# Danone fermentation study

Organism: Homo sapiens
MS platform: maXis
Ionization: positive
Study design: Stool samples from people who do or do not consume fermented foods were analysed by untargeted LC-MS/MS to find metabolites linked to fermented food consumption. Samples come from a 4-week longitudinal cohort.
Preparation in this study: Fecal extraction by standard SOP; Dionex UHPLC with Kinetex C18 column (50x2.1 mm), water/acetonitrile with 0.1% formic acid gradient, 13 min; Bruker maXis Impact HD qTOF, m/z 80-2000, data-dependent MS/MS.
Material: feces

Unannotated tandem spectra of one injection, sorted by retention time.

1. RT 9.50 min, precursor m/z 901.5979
mz: 901.6000 intensity: 1000, mz: 899.6251 intensity: 350, mz: 899.1223 intensity: 230, mz: 87.0445 intensity: 169, mz: 879.1053 intensity: 77,
mz: 878.5855 intensity: 71, mz: 879.6008 intensity: 40, mz: 203.1273 intensity: 35, mz: 897.6604 intensity: 30, mz: 117.0910 intensity: 27,
mz: 842.2527 intensity: 25, mz: 878.5394 intensity: 23, mz: 841.9208 intensity: 21, mz: 898.9532 intensity: 21, mz: 175.1347 intensity: 21,
mz: 200.1212 intensity: 20, mz: 475.2922 intensity: 18, mz: 898.9908 intensity: 18, mz: 899.9597 intensity: 16, mz: 287.1854 intensity: 16,
mz: 204.1330 intensity: 15, mz: 331.2392 intensity: 15, mz: 505.3383 intensity: 14, mz: 622.4072 intensity: 14, mz: 261.1674 intensity: 14,
mz: 842.5978 intensity: 14, mz: 101.0956 intensity: 14, mz: 533.3173 intensity: 14

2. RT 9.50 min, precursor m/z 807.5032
mz: 493.3869 intensity: 1000, mz: 337.1043 intensity: 326, mz: 494.3924 intensity: 322, mz: 338.1082 intensity: 91, mz: 381.2604 intensity: 71,
mz: 805.5361 intensity: 65, mz: 805.0881 intensity: 63, mz: 495.3966 intensity: 60, mz: 805.5891 intensity: 59, mz: 117.0911 intensity: 54,
mz: 87.0446 intensity: 48, mz: 175.1346 intensity: 44, mz: 803.5770 intensity: 41, mz: 804.6073 intensity: 41, mz: 803.6109 intensity: 37,
mz: 804.0970 intensity: 36, mz: 382.2649 intensity: 27, mz: 804.0452 intensity: 27, mz: 235.1550 intensity: 25, mz: 772.6814 intensity: 25,
mz: 805.9324 intensity: 24, mz: 763.5309 intensity: 22, mz: 494.3182 intensity: 22, mz: 101.0650 intensity: 21, mz: 322.2167 intensity: 21,
mz: 804.5549 intensity: 21, mz: 206.1414 intensity: 21, mz: 302.1700 intensity: 21

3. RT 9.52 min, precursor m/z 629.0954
mz: 629.0969 intensity: 1000, mz: 625.5026 intensity: 81, mz: 626.5062 intensity: 70, mz: 627.4667 intensity: 67, mz: 627.4841 intensity: 61,
mz: 117.0923 intensity: 59, mz: 505.3415 intensity: 58, mz: 313.2013 intensity: 50, mz: 273.1859 intensity: 48, mz: 81.0297 intensity: 47,
mz: 563.3837 intensity: 46, mz: 447.2898 intensity: 40, mz: 345.2045 intensity: 36, mz: 496.3270 intensity: 35, mz: 627.1057 intensity: 35,
mz: 305.8716 intensity: 34, mz: 247.8345 intensity: 31, mz: 248.1630 intensity: 29, mz: 389.2568 intensity: 28, mz: 233.1761 intensity: 28,
mz: 561.3638 intensity: 27, mz: 408.2573 intensity: 26, mz: 369.2394 intensity: 26, mz: 317.1745 intensity: 25, mz: 215.1430 intensity: 25,
mz: 267.1797 intensity: 24, mz: 157.1036 intensity: 23, mz: 331.2158 intensity: 23

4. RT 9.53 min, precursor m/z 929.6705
mz: 929.6686 intensity: 1000, mz: 621.4197 intensity: 277, mz: 737.4986 intensity: 236, mz: 679.4620 intensity: 199, mz: 795.5424 intensity: 169,
mz: 117.0907 intensity: 167, mz: 563.3722 intensity: 155, mz: 738.5067 intensity: 137, mz: 505.3372 intensity: 131, mz: 447.2949 intensity: 128,
mz: 928.1612 intensity: 125, mz: 175.1329 intensity: 109, mz: 157.1223 intensity: 105, mz: 911.6255 intensity: 91, mz: 389.2502 intensity: 90,
mz: 926.6838 intensity: 84, mz: 233.1761 intensity: 82, mz: 927.1891 intensity: 79, mz: 927.7106 intensity: 77, mz: 564.3869 intensity: 77,
mz: 853.5969 intensity: 74, mz: 854.5933 intensity: 73, mz: 680.4648 intensity: 65, mz: 99.0798 intensity: 63, mz: 622.4178 intensity: 62,
mz: 921.6578 intensity: 60, mz: 677.4383 intensity: 54, mz: 796.5412 intensity: 54

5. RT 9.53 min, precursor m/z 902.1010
mz: 902.0998 intensity: 1000, mz: 899.1190 intensity: 241, mz: 899.6215 intensity: 216, mz: 87.0442 intensity: 168, mz: 900.1337 intensity: 138,
mz: 878.5952 intensity: 77, mz: 879.0905 intensity: 68, mz: 879.6012 intensity: 56, mz: 899.2739 intensity: 29, mz: 229.1451 intensity: 24,
mz: 203.1301 intensity: 24, mz: 880.1074 intensity: 22, mz: 855.5769 intensity: 22, mz: 145.0834 intensity: 20, mz: 258.1640 intensity: 19,
mz: 81.0318 intensity: 19, mz: 261.1680 intensity: 18, mz: 766.4960 intensity: 18, mz: 287.1835 intensity: 16, mz: 475.2838 intensity: 16,
mz: 186.1250 intensity: 16, mz: 291.2184 intensity: 15, mz: 649.4004 intensity: 15, mz: 900.0050 intensity: 15, mz: 850.0852 intensity: 15,
mz: 898.9481 intensity: 15, mz: 900.2569 intensity: 14, mz: 897.6805 intensity: 14

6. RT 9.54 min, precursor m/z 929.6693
mz: 929.6711 intensity: 1000, mz: 737.5074 intensity: 164, mz: 926.6886 intensity: 141, mz: 117.0907 intensity: 133, mz: 505.3341 intensity: 126,
mz: 927.1940 intensity: 125, mz: 563.3764 intensity: 118, mz: 928.1660 intensity: 99, mz: 679.4576 intensity: 95, mz: 853.5876 intensity: 91,
mz: 621.4158 intensity: 87, mz: 447.2917 intensity: 80, mz: 920.6600 intensity: 79, mz: 795.5466 intensity: 78, mz: 921.1627 intensity: 78,
mz: 927.6835 intensity: 77, mz: 175.1337 intensity: 70, mz: 99.0801 intensity: 67, mz: 911.6286 intensity: 66, mz: 389.2550 intensity: 66,
mz: 622.4169 intensity: 51, mz: 244.1651 intensity: 49, mz: 854.5841 intensity: 49, mz: 738.5017 intensity: 47, mz: 506.3466 intensity: 47,
mz: 564.3773 intensity: 46, mz: 331.2104 intensity: 43, mz: 186.1255 intensity: 43

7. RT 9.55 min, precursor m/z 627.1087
mz: 625.4979 intensity: 1000, mz: 317.1695 intensity: 439, mz: 621.4189 intensity: 240, mz: 117.0913 intensity: 234, mz: 267.1764 intensity: 228,
mz: 447.2948 intensity: 209, mz: 99.0827 intensity: 194, mz: 409.2664 intensity: 187, mz: 305.8750 intensity: 179, mz: 438.2945 intensity: 169,
mz: 87.0455 intensity: 168, mz: 273.1877 intensity: 148, mz: 505.3302 intensity: 141, mz: 389.2473 intensity: 137, mz: 81.0309 intensity: 134,
mz: 115.0773 intensity: 130, mz: 302.2072 intensity: 123, mz: 244.1693 intensity: 120, mz: 563.3777 intensity: 117, mz: 371.2401 intensity: 112,
mz: 234.1733 intensity: 105, mz: 233.1753 intensity: 99, mz: 247.8246 intensity: 97, mz: 506.3504 intensity: 91, mz: 561.3593 intensity: 90,
mz: 622.4241 intensity: 89, mz: 313.1971 intensity: 86

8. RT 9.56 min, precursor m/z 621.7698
mz: 175.1332 intensity: 1000, mz: 247.8316 intensity: 927, mz: 619.3666 intensity: 875, mz: 409.2676 intensity: 857, mz: 117.0901 intensity: 812,
mz: 273.1927 intensity: 684, mz: 505.3317 intensity: 658, mz: 186.1269 intensity: 646, mz: 447.2943 intensity: 636, mz: 563.3773 intensity: 575,
mz: 157.1225 intensity: 545, mz: 389.2516 intensity: 538, mz: 438.2892 intensity: 530, mz: 244.1661 intensity: 528, mz: 115.0748 intensity: 475,
mz: 496.3325 intensity: 467, mz: 467.3090 intensity: 462, mz: 619.5256 intensity: 422, mz: 99.0790 intensity: 417, mz: 215.1482 intensity: 399,
mz: 325.2238 intensity: 362, mz: 157.1037 intensity: 354, mz: 445.2769 intensity: 352, mz: 331.2145 intensity: 329, mz: 101.0959 intensity: 327,
mz: 228.8193 intensity: 309, mz: 255.1568 intensity: 309, mz: 351.2181 intensity: 302

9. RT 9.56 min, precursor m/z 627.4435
mz: 625.5015 intensity: 1000, mz: 317.1708 intensity: 572, mz: 117.0901 intensity: 203, mz: 563.3711 intensity: 184, mz: 621.4159 intensity: 153,
mz: 244.1661 intensity: 149, mz: 305.8736 intensity: 149, mz: 273.1820 intensity: 148, mz: 248.1618 intensity: 146, mz: 247.8317 intensity: 145,
mz: 175.1358 intensity: 144, mz: 186.1245 intensity: 137, mz: 389.2473 intensity: 129, mz: 99.0791 intensity: 125, mz: 81.0301 intensity: 123,
mz: 331.2278 intensity: 121, mz: 622.4315 intensity: 119, mz: 625.3821 intensity: 112, mz: 87.0427 intensity: 106, mz: 302.2035 intensity: 105,
mz: 318.1744 intensity: 105, mz: 447.2965 intensity: 102, mz: 387.2286 intensity: 95, mz: 183.1011 intensity: 92, mz: 438.2853 intensity: 92,
mz: 313.1939 intensity: 90, mz: 496.8333 intensity: 90, mz: 295.1985 intensity: 86

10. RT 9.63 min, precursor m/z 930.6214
mz: 930.6181 intensity: 1000, mz: 928.6418 intensity: 277, mz: 928.1468 intensity: 237, mz: 679.4595 intensity: 182, mz: 621.4200 intensity: 149,
mz: 87.0442 intensity: 139, mz: 505.3359 intensity: 122, mz: 447.2919 intensity: 111, mz: 563.3763 intensity: 102, mz: 737.5059 intensity: 92,
mz: 907.6111 intensity: 90, mz: 853.5840 intensity: 84, mz: 795.5489 intensity: 82, mz: 908.1259 intensity: 79, mz: 908.6184 intensity: 70,
mz: 927.7036 intensity: 70, mz: 389.2502 intensity: 66, mz: 99.0818 intensity: 65, mz: 115.0746 intensity: 65, mz: 927.1858 intensity: 64,
mz: 101.0943 intensity: 61, mz: 622.4205 intensity: 57, mz: 117.0901 intensity: 55, mz: 175.1333 intensity: 50, mz: 680.4620 intensity: 48,
mz: 331.2105 intensity: 46, mz: 157.1238 intensity: 44, mz: 926.6805 intensity: 43

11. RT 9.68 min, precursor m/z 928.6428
mz: 928.6417 intensity: 1000, mz: 87.0442 intensity: 527, mz: 908.1202 intensity: 458, mz: 907.6105 intensity: 279, mz: 926.6672 intensity: 266,
mz: 908.6200 intensity: 223, mz: 203.1299 intensity: 216, mz: 925.6534 intensity: 203, mz: 926.1650 intensity: 189, mz: 157.1236 intensity: 160,
mz: 926.7116 intensity: 128, mz: 117.0894 intensity: 118, mz: 737.5030 intensity: 117, mz: 101.0940 intensity: 100, mz: 175.1306 intensity: 94,
mz: 533.3289 intensity: 85, mz: 881.5822 intensity: 83, mz: 679.4495 intensity: 79, mz: 853.5996 intensity: 78, mz: 924.6871 intensity: 70,
mz: 795.5569 intensity: 68, mz: 621.4294 intensity: 66, mz: 879.1012 intensity: 66, mz: 820.5625 intensity: 65, mz: 911.6246 intensity: 64,
mz: 371.2436 intensity: 62, mz: 909.0979 intensity: 62, mz: 302.2031 intensity: 59

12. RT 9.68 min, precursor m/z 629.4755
mz: 629.4734 intensity: 1000, mz: 317.1734 intensity: 938, mz: 626.5023 intensity: 323, mz: 318.1750 intensity: 184, mz: 345.2010 intensity: 123,
mz: 627.5081 intensity: 117, mz: 175.1347 intensity: 90, mz: 117.0901 intensity: 87, mz: 186.1276 intensity: 65, mz: 101.0947 intensity: 59,
mz: 81.0306 intensity: 57, mz: 305.8702 intensity: 56, mz: 626.4064 intensity: 50, mz: 99.0795 intensity: 48, mz: 563.3745 intensity: 48,
mz: 233.1762 intensity: 41, mz: 319.2158 intensity: 40, mz: 467.3062 intensity: 40, mz: 625.5103 intensity: 38, mz: 286.8544 intensity: 37,
mz: 447.2791 intensity: 33, mz: 525.3622 intensity: 31, mz: 375.2469 intensity: 31, mz: 248.1655 intensity: 30, mz: 380.2475 intensity: 30,
mz: 215.1460 intensity: 30, mz: 308.2917 intensity: 29, mz: 619.4066 intensity: 29
